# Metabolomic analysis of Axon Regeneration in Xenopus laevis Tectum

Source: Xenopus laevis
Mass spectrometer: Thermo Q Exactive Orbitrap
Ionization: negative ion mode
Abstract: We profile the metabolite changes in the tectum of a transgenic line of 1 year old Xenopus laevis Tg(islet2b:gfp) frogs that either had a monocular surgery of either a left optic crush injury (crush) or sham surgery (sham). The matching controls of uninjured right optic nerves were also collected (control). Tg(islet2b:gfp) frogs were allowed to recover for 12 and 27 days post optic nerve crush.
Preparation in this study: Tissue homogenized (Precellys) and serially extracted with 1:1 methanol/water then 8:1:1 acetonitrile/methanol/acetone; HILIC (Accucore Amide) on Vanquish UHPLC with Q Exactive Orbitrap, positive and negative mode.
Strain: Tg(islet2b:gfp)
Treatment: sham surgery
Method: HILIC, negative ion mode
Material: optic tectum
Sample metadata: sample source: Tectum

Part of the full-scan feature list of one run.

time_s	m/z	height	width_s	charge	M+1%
6	196.8109	2.1e4	7	-	-
6	172.0820	2.5e3	6	-	-
6	127.8963	1.3e3	14	-	-
6	164.8382	1.2e3	9	-	-
7	234.7614	1.4e3	8	-	-
9	144.9225	3.3e4	5	-	-
9	186.1031	1.8e4	4	-	-
9	142.8957	1.5e4	4	-	-
9	138.0046	1.2e4	7	-	-
10	180.9724	2.7e4	7	-	-
10	180.8990	1.8e4	4	-	-
10	189.8575	1.6e4	12	-	-
10	107.9927	1.5e4	4	-	-
10	173.0844	1.1e4	3	-	-
10	153.8677	5.6e3	10	-	-
10	311.1691	3.8e3	4	-	-
10	400.9097	1.5e3	6	-	-
13	159.0068	1.2e3	13	-	-
14	117.0196	1.1e3	5	-	-
16	197.8023	2.9e3	7	-	-
16	789.5848	1.9e3	4	-	-
19	189.8919	1.8e3	13	-	-
19	112.9967	1.3e3	7	-	-
22	112.9889	1.7e3	16	-	-
23	180.9724	2.8e4	9	-	-
23	135.9700	1.5e4	10	-	-
23	159.8685	1.4e4	4	-	-
23	156.0558	7.9e3	4	-	-
23	191.8545	7.3e3	6	-	-
23	332.9223	5.2e3	8	-	-
23	471.7099	3.6e3	13	-	-
23	256.8222	3.6e3	10	-	-
23	131.0351	1.6e3	9	-	-
23	94.0034	1.4e3	7	-	-
24	170.8702	3.4e4	5	-	-
24	256.0497	3.1e4	5	1	11
24	105.9593	2.9e4	5	-	-
24	191.0000	2.7e4	7	-	-
24	200.1189	2.5e4	6	-	-
24	172.8672	2.2e4	5	-	-
24	107.9927	2.0e4	8	-	-
24	116.9275	2.0e4	5	-	-
24	173.0844	1.9e4	6	-	-
24	128.9586	1.8e4	8	-	-
24	259.8164	1.8e4	5	-	-
24	441.6816	1.6e4	5	-	-
24	194.9881	1.6e4	21	-	-
24	146.9378	1.6e4	5	-	-
24	439.6846	1.5e4	5	-	-
24	182.8961	1.3e4	5	-	-
24	82.9529	1.3e4	4	-	-
24	300.0969	1.3e4	6	-	-
24	231.9316	1.2e4	9	-	-
24	220.8140	1.2e4	5	-	-
24	443.6787	1.1e4	4	-	-
24	235.9261	1.1e4	6	-	-
24	189.9311	9.4e3	6	-	-
24	206.0125	8.9e3	6	-	-
24	437.6879	8.8e3	4	-	-
24	126.8800	8.3e3	5	-	-
24	345.1836	8.3e3	5	-	-
24	222.0801	7.8e3	9	-	-
24	91.0011	7.7e3	15	-	-
24	213.9822	5.7e3	26	-	-
24	232.1091	5.7e3	4	-	-
24	268.0610	5.5e3	19	-	-
24	177.8441	5.5e3	5	-	-
24	321.1030	5.5e3	8	-	-
24	179.9021	5.3e3	19	-	-
24	277.1308	4.9e3	7	-	-
24	231.0709	4.9e3	5	-	-
24	152.9246	4.8e3	19	-	-
24	181.8369	4.8e3	10	-	-
24	258.9161	4.6e3	8	-	-
24	121.0033	4.6e3	6	-	-
24	243.7553	4.1e3	5	-	-
24	202.8021	4.1e3	5	-	-
24	445.6757	4.0e3	9	-	-
24	115.9196	4.0e3	4	-	-
24	253.8270	3.9e3	6	-	-
24	252.1088	3.6e3	8	-	-
24	469.7129	3.5e3	12	-	-
24	159.8443	3.4e3	7	-	-
24	467.7159	3.4e3	15	-	-
24	197.8893	3.3e3	4	-	-
24	263.1153	3.2e3	5	-	-
24	362.9701	3.2e3	22	-	-
24	423.2075	3.2e3	18	-	-
24	159.8779	2.9e3	4	-	-
24	238.0931	2.8e3	7	-	-
24	128.9319	2.5e3	13	-	-
24	126.9040	2.5e3	10	-	-
24	124.9540	2.4e3	5	-	-
24	224.0773	2.4e3	5	-	-
24	267.9530	1.9e3	4	-	-
24	104.9526	1.8e3	4	-	-
24	89.0232	1.2e3	5	-	-
25	157.8703	3.4e4	18	-	-
25	386.0750	3.2e4	19	-	-
25	68.9944	3.2e4	12	-	-
25	158.8459	2.6e4	5	-	-
25	138.0046	2.5e4	18	-	-
25	142.8957	2.3e4	17	-	-
25	135.9700	2.2e4	3	-	-
25	328.1282	1.9e4	5	1	15
25	391.1893	1.7e4	19	1	28
25	309.9587	1.4e4	5	-	-
25	118.0036	1.4e4	20	-	-
25	224.8033	1.2e4	5	-	-
25	178.8149	1.2e4	6	-	-
25	250.1118	1.1e4	18	-	-
25	176.8167	1.1e4	5	-	-
25	314.1126	1.0e4	10	-	-
25	224.9826	9.8e3	18	-	-
25	236.0959	7.8e3	18	-	-
25	178.8797	7.4e3	4	-	-
25	195.8052	6.9e3	7	-	-
25	185.8652	5.9e3	6	-	-
25	226.8015	5.2e3	7	-	-
25	287.0781	5.2e3	18	-	-
25	275.8244	4.5e3	6	-	-
25	273.8274	3.8e3	5	-	-
25	146.9651	3.2e3	10	-	-
25	141.8671	3.2e3	5	-	-
25	408.1794	3.1e3	16	-	-
25	436.0718	2.7e3	8	-	-
25	279.0559	2.6e3	18	-	-
25	332.1231	2.5e3	7	-	-
25	100.9027	2.5e3	21	-	-
25	234.7613	2.4e3	6	-	-
25	265.1482	2.2e3	8	-	-
25	211.8305	2.0e3	22	-	-
25	153.9913	1.9e3	18	-	-
25	183.9196	1.9e3	7	-	-
25	250.8842	1.8e3	12	-	-
25	174.9553	1.8e3	21	-	-
25	350.0078	1.7e3	8	-	-
25	219.0904	1.7e3	16	-	-
25	121.0103	1.7e3	20	-	-
25	419.0845	1.7e3	17	-	-
25	308.7696	1.7e3	23	-	-
25	183.8572	1.4e3	26	-	-
25	298.7410	1.3e3	12	-	-
25	219.8451	1.3e3	7	-	-
25	132.0193	1.2e3	6	-	-
27	312.9732	3.5e3	26	-	-
27	96.9612	2.1e3	9	-	-
27	247.8503	1.7e3	20	-	-
27	208.8369	1.3e3	8	-	-
27	182.8099	1.3e3	16	-	-
28	171.8314	8.1e3	31	-	-
28	102.9557	7.4e3	8	-	-
28	108.9345	3.6e3	24	-	-
28	121.9119	1.3e3	15	-	-
29	168.9886	2.5e4	23	-	-
29	105.9593	2.3e4	6	-	-
29	189.8575	1.9e4	3	-	-
29	387.0784	6.2e3	14	-	-
29	296.9818	4.0e3	5	-	-
29	368.0842	2.8e3	22	-	-
29	196.8525	2.7e3	19	-	-
29	346.1870	2.5e3	19	-	-
29	255.8818	1.8e3	15	-	-
29	165.0074	1.6e3	26	-	-
30	352.0729	2.6e4	13	1	14
30	336.0781	1.5e4	18	-	-
30	418.0813	7.6e3	7	-	-
30	135.0190	4.6e3	20	-	-
30	244.8068	4.4e3	26	-	-
30	173.8283	3.3e3	29	-	-
31	68.9944	2.7e4	5	-	-
31	180.9887	4.3e3	30	-	-
31	179.9800	3.2e3	31	-	-
31	118.9914	2.7e3	19	-	-
31	191.8890	1.4e3	12	-	-
32	142.8957	2.3e4	4	-	-
32	177.8649	2.2e4	22	-	-
32	262.9762	5.8e3	22	-	-
32	197.8025	5.1e3	17	-	-
32	199.7993	2.4e3	6	-	-
32	160.8685	1.7e3	17	-	-
32	210.9003	1.6e3	7	-	-
32	112.9717	1.4e3	8	-	-
33	105.9593	2.3e4	10	-	-
33	191.0000	2.1e4	19	-	-
33	179.8617	1.0e4	22	-	-
33	594.3225	7.0e3	21	-	-
33	125.8981	6.7e3	14	-	-
33	208.9875	5.6e3	31	-	-
33	259.0012	4.5e3	26	-	-
33	158.8701	4.0e3	20	-	-
33	246.8050	3.7e3	15	-	-
33	165.9022	2.1e3	18	-	-
33	231.8293	1.9e3	15	-	-
33	209.0039	1.8e3	31	-	-
33	315.1160	1.6e3	7	-	-
34	180.8990	3.2e4	6	-	-
34	123.9010	2.4e4	14	-	-
34	128.9585	2.2e4	5	-	-
34	248.9606	1.7e4	9	-	-
